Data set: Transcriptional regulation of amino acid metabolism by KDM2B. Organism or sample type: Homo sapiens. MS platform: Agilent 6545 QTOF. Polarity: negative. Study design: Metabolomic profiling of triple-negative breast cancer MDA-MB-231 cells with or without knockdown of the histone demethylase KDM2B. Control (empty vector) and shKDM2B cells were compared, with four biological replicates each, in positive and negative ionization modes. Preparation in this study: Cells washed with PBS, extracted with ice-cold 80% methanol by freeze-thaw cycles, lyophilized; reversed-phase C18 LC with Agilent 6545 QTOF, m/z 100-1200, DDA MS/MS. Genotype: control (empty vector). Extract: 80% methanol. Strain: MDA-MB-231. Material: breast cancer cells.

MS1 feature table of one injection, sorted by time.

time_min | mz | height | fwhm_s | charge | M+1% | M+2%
2.13 | 328.047 | 6.1e4 | 4 | - | - | -
2.13 | 555.056 | 4.8e4 | 4 | - | - | -
2.15 | 663.114 | 2.8e5 | 4 | 1 | 25 | -
2.15 | 418.041 | 2.6e5 | 6 | 1 | 16 | -
2.15 | 160.061 | 1.8e5 | 4 | - | - | -
2.15 | 498.006 | 1.7e5 | 4 | 1 | 9 | -
2.15 | 404.065 | 1.2e5 | 4 | - | - | -
2.15 | 358.019 | 1.2e5 | 5 | - | - | -
2.15 | 400.003 | 7.8e4 | 4 | - | - | -
2.15 | 440.022 | 7.7e4 | 6 | - | - | -
2.15 | 316.042 | 5.9e4 | 6 | - | - | -
2.15 | 420.096 | 4.9e4 | 4 | - | - | -
2.15 | 533.174 | 4.3e4 | 5 | - | - | -
2.15 | 581.093 | 4.2e4 | 3 | - | - | -
2.16 | 685.097 | 5.4e4 | 4 | - | - | -
2.16 | 187.108 | 5.3e4 | 4 | - | - | -
2.16 | 282.005 | 4.6e4 | 4 | - | - | -
2.16 | 667.172 | 4.6e4 | 4 | - | - | -
2.16 | 327.069 | 4.4e4 | 5 | - | - | -
2.16 | 419.987 | 3.5e4 | 4 | - | - | -
2.17 | 99.007 | 2.9e5 | 5 | - | - | -
2.17 | 294.059 | 2.7e5 | 4 | 1 | 10 | 9
2.17 | 185.006 | 2.2e5 | 4 | - | - | -
2.17 | 330.035 | 7.1e4 | 4 | - | - | -
2.17 | 257.027 | 6.8e4 | 3 | - | - | -
2.17 | 214.996 | 5.2e4 | 4 | - | - | -
2.18 | 235.075 | 5.7e4 | 4 | - | - | -
2.19 | 485.102 | 2.5e5 | 5 | 1 | 20 | 8
2.19 | 469.106 | 7.9e4 | 6 | 1 | 18 | 9
2.19 | 277.861 | 4.8e4 | 3 | - | - | -
2.19 | 259.005 | 3.8e4 | 4 | - | - | -
2.19 | 388.125 | 3.8e4 | 8 | 1 | 26 | -
2.21 | 261.028 | 1.1e5 | 7 | - | - | -
2.21 | 132.945 | 9.7e4 | 7 | - | - | -
2.21 | 258.146 | 5.6e4 | 3 | - | - | -
2.21 | 283.042 | 4.0e4 | 5 | - | - | -
2.21 | 279.858 | 3.9e4 | 4 | - | - | -
2.21 | 272.873 | 3.6e4 | 5 | - | - | -
2.22 | 285.073 | 2.8e5 | 6 | 1 | 13 | -
2.22 | 245.114 | 2.2e5 | 4 | - | - | -
2.22 | 579.029 | 2.2e5 | 88 | 1 | 19 | -
2.22 | 584.140 | 1.1e5 | 10 | 1 | 22 | -
2.22 | 308.849 | 4.0e4 | 4 | - | - | -
2.23 | 325.065 | 3.2e5 | 5 | 1 | 14 | -
2.23 | 144.029 | 1.4e5 | 3 | - | - | -
2.23 | 198.936 | 8.2e4 | 9 | - | - | -
2.23 | 403.129 | 6.4e4 | 4 | - | - | -
2.23 | 361.042 | 4.8e4 | 4 | - | - | -
2.24 | 94.924 | 1.5e5 | 28 | - | - | -
2.24 | 201.802 | 1.0e5 | 6 | - | - | -
2.24 | 206.048 | 6.8e4 | 11 | - | - | -
2.24 | 522.987 | 4.2e4 | 88 | - | - | -
2.25 | 102.955 | 2.8e5 | 13 | - | - | -
2.25 | 92.927 | 1.9e5 | 36 | - | - | -
2.25 | 164.956 | 1.0e5 | 16 | - | - | -
2.25 | 154.927 | 9.5e4 | 21 | - | - | -
2.25 | 235.926 | 9.0e4 | 9 | - | - | -
2.25 | 453.067 | 8.4e4 | 5 | 1 | 16 | -
2.25 | 231.135 | 6.5e4 | 4 | 1 | 9 | -
2.25 | 207.836 | 6.0e4 | 3 | - | - | -
2.25 | 213.889 | 5.8e4 | 5 | - | - | -
2.25 | 193.815 | 5.0e4 | 6 | - | - | -
2.25 | 543.966 | 3.5e4 | 37 | - | - | -
2.26 | 190.928 | 2.3e5 | 6 | - | - | -
2.26 | 160.841 | 7.8e4 | 32 | - | - | -
2.26 | 180.899 | 7.2e4 | 8 | - | - | -
2.26 | 205.839 | 6.7e4 | 5 | - | - | -
2.26 | 178.016 | 6.6e4 | 85 | - | - | -
2.26 | 139.006 | 6.3e4 | 6 | - | - | -
2.26 | 163.005 | 5.5e4 | 7 | - | - | -
2.26 | 215.886 | 3.7e4 | 5 | - | - | -
2.27 | 219.031 | 3.8e4 | 5 | - | - | -
2.29 | 189.021 | 1.7e5 | 68 | - | - | -
2.29 | 193.016 | 5.4e4 | 67 | - | - | -
2.30 | 641.192 | 1.3e5 | 3 | 1 | 24 | 13
2.30 | 364.119 | 9.7e4 | 5 | 1 | 15 | -
2.30 | 498.035 | 6.8e4 | 3 | 1 | 13 | -
2.30 | 386.597 | 4.2e4 | 5 | 2 | 33 | -
2.30 | 663.175 | 3.6e4 | 3 | 1 | 26 | -
2.30 | 400.033 | 3.6e4 | 5 | - | - | -
2.31 | 378.051 | 1.1e5 | 5 | 1 | 12 | 33
2.31 | 418.071 | 1.0e5 | 5 | 1 | 13 | -
2.31 | 410.061 | 5.3e4 | 4 | 1 | 20 | -
2.31 | 248.023 | 4.4e4 | 10 | - | - | -
2.31 | 167.055 | 4.0e4 | 47 | - | - | -
2.31 | 795.180 | 4.0e4 | 4 | 1 | 30 | -
2.31 | 160.029 | 3.5e4 | 5 | - | - | -
2.32 | 118.050 | 1.2e5 | 54 | - | - | -
2.32 | 336.087 | 6.6e4 | 5 | 1 | 14 | -
2.33 | 190.001 | 1.8e5 | 5 | - | - | -
2.33 | 386.096 | 1.3e5 | 4 | 1 | 11 | -
2.33 | 229.082 | 1.0e5 | 5 | - | - | -
2.33 | 356.069 | 7.8e4 | 5 | 1 | 14 | 38
2.33 | 198.917 | 5.7e4 | 4 | - | - | -
2.33 | 513.097 | 5.4e4 | 5 | 1 | 23 | -
2.33 | 123.008 | 5.2e4 | 13 | - | - | -
2.33 | 262.039 | 4.9e4 | 7 | - | - | -
2.34 | 190.997 | 2.1e5 | 5 | - | - | -
2.34 | 258.146 | 1.9e5 | 4 | 1 | 13 | -
2.34 | 220.065 | 1.1e5 | 4 | - | - | -
2.34 | 166.027 | 1.1e5 | 4 | - | - | -
2.34 | 203.034 | 8.4e4 | 5 | - | - | -
2.34 | 265.989 | 7.9e4 | 7 | - | - | -
2.34 | 361.107 | 7.2e4 | 5 | - | - | -
2.34 | 234.079 | 6.3e4 | 4 | - | - | -
2.34 | 284.025 | 6.0e4 | 6 | - | - | -
2.34 | 120.014 | 5.9e4 | 6 | - | - | -
2.34 | 218.030 | 5.7e4 | 5 | - | - | -
2.34 | 156.083 | 4.8e4 | 4 | - | - | -
2.34 | 168.024 | 4.8e4 | 4 | - | - | -
2.34 | 127.039 | 4.7e4 | 3 | - | - | -
2.34 | 112.039 | 4.2e4 | 47 | - | - | -
2.35 | 202.038 | 6.4e4 | 5 | - | - | -
2.35 | 173.045 | 6.1e4 | 4 | - | - | -
2.35 | 260.045 | 6.0e4 | 5 | - | - | -
2.35 | 219.027 | 4.4e4 | 3 | - | - | -
2.36 | 198.074 | 2.2e5 | 5 | - | - | -
2.36 | 276.017 | 1.9e5 | 6 | 1 | 9 | 5
2.36 | 144.034 | 1.2e5 | 35 | - | - | -
2.36 | 162.838 | 8.1e4 | 31 | - | - | -
2.36 | 689.997 | 5.3e4 | 5 | - | - | -
2.36 | 406.105 | 4.9e4 | 5 | - | - | -
2.36 | 180.972 | 4.7e4 | 4 | - | - | -
2.36 | 283.164 | 3.8e4 | 5 | 1 | 16 | -
2.36 | 292.926 | 3.7e4 | 5 | - | - | -
2.37 | 521.984 | 3.1e5 | 101 | - | - | -
2.37 | 231.098 | 1.0e5 | 4 | 1 | 11 | -
2.37 | 290.929 | 4.4e4 | 5 | - | - | -
2.38 | 132.945 | 9.0e4 | 9 | - | - | -
2.39 | 190.017 | 2.2e5 | 4 | - | - | -
2.39 | 435.119 | 7.8e4 | 6 | 1 | 20 | -
2.40 | 309.109 | 2.5e5 | 4 | 1 | 15 | -
2.40 | 446.110 | 5.9e4 | 4 | 1 | 15 | -
2.40 | 235.072 | 5.0e4 | 4 | - | - | -
2.41 | 451.103 | 2.4e5 | 5 | 1 | 17 | 4
2.41 | 481.092 | 1.1e5 | 5 | 1 | 18 | -
2.41 | 767.237 | 8.1e4 | 3 | 1 | 30 | 11
2.41 | 219.080 | 6.2e4 | 2 | - | - | -
2.41 | 360.087 | 5.6e4 | 5 | - | - | -
2.41 | 443.071 | 4.9e4 | 3 | 1 | 21 | -
2.42 | 441.074 | 1.6e5 | 5 | - | - | -
2.42 | 348.088 | 9.4e4 | 5 | 1 | 14 | -
2.42 | 246.062 | 6.9e4 | 4 | - | - | -
2.43 | 198.936 | 8.5e4 | 7 | - | - | -
2.43 | 180.899 | 5.3e4 | 4 | - | - | -
2.44 | 190.928 | 2.0e5 | 4 | - | - | -
2.44 | 235.926 | 9.2e4 | 7 | - | - | -
2.44 | 205.839 | 3.9e4 | 4 | - | - | -
2.45 | 164.926 | 7.7e4 | 3 | - | - | -
2.45 | 201.802 | 6.9e4 | 4 | - | - | -
2.45 | 207.931 | 5.5e4 | 7 | - | - | -
2.46 | 262.130 | 5.3e4 | 3 | - | - | -
2.47 | 252.088 | 1.2e5 | 5 | 1 | 14 | -
2.47 | 506.155 | 8.3e4 | 6 | 1 | 22 | -
2.47 | 289.058 | 5.8e4 | 16 | - | - | -
2.47 | 160.061 | 5.4e4 | 3 | - | - | -
2.47 | 292.043 | 5.2e4 | 6 | - | - | -
2.48 | 359.093 | 1.9e5 | 5 | 1 | 16 | -
2.49 | 102.955 | 2.2e5 | 8 | - | - | -
2.49 | 164.956 | 8.3e4 | 5 | - | - | -
2.49 | 236.093 | 4.6e4 | 3 | - | - | -
2.49 | 180.972 | 4.3e4 | 5 | - | - | -
2.50 | 198.074 | 2.1e5 | 5 | - | - | -
2.50 | 276.017 | 2.1e5 | 7 | - | - | -
2.50 | 190.001 | 1.9e5 | 5 | - | - | -
2.50 | 172.061 | 1.8e5 | 4 | - | - | -
2.50 | 147.010 | 1.6e5 | 26 | - | - | -
2.50 | 361.107 | 8.1e4 | 5 | - | - | -
2.50 | 284.025 | 6.4e4 | 7 | - | - | -
2.50 | 217.035 | 5.7e4 | 5 | - | - | -
2.50 | 689.997 | 5.1e4 | 6 | 1 | 38 | -
2.50 | 192.033 | 4.0e4 | 5 | - | - | -
2.50 | 283.164 | 4.0e4 | 5 | - | - | -
2.50 | 261.182 | 3.6e4 | 3 | - | - | -
2.51 | 176.036 | 2.7e5 | 125 | - | - | -
2.51 | 190.998 | 2.7e5 | 6 | - | - | -
2.51 | 161.025 | 2.0e5 | 21 | - | - | -
2.51 | 174.045 | 9.4e4 | 18 | - | - | -
2.51 | 162.985 | 8.8e4 | 20 | - | - | -
2.51 | 260.046 | 8.1e4 | 5 | - | - | -
2.51 | 203.034 | 7.6e4 | 5 | - | - | -
2.51 | 160.097 | 7.2e4 | 3 | - | - | -
2.51 | 173.045 | 7.0e4 | 7 | - | - | -
2.51 | 202.038 | 6.5e4 | 5 | - | - | -
2.51 | 406.105 | 6.1e4 | 5 | 1 | 18 | -
2.51 | 234.078 | 5.6e4 | 3 | - | - | -
2.51 | 226.053 | 5.3e4 | 4 | - | - | -
2.52 | 435.119 | 9.3e4 | 5 | 1 | 18 | -
2.52 | 433.195 | 7.5e4 | 5 | 1 | 23 | -
2.52 | 205.052 | 7.4e4 | 44 | - | - | -
2.52 | 286.054 | 5.0e4 | 4 | - | - | -
2.52 | 295.094 | 3.7e4 | 4 | - | - | -
2.52 | 228.064 | 3.7e4 | 32 | - | - | -
2.53 | 251.104 | 1.1e5 | 4 | - | - | -
2.53 | 199.072 | 9.2e4 | 4 | - | - | -
2.53 | 265.989 | 7.5e4 | 8 | - | - | -
2.53 | 133.030 | 7.1e4 | 5 | - | - | -
2.53 | 156.065 | 4.1e4 | 3 | - | - | -
2.54 | 249.091 | 5.5e4 | 5 | - | - | -
2.54 | 453.076 | 5.2e4 | 5 | 1 | 16 | 11
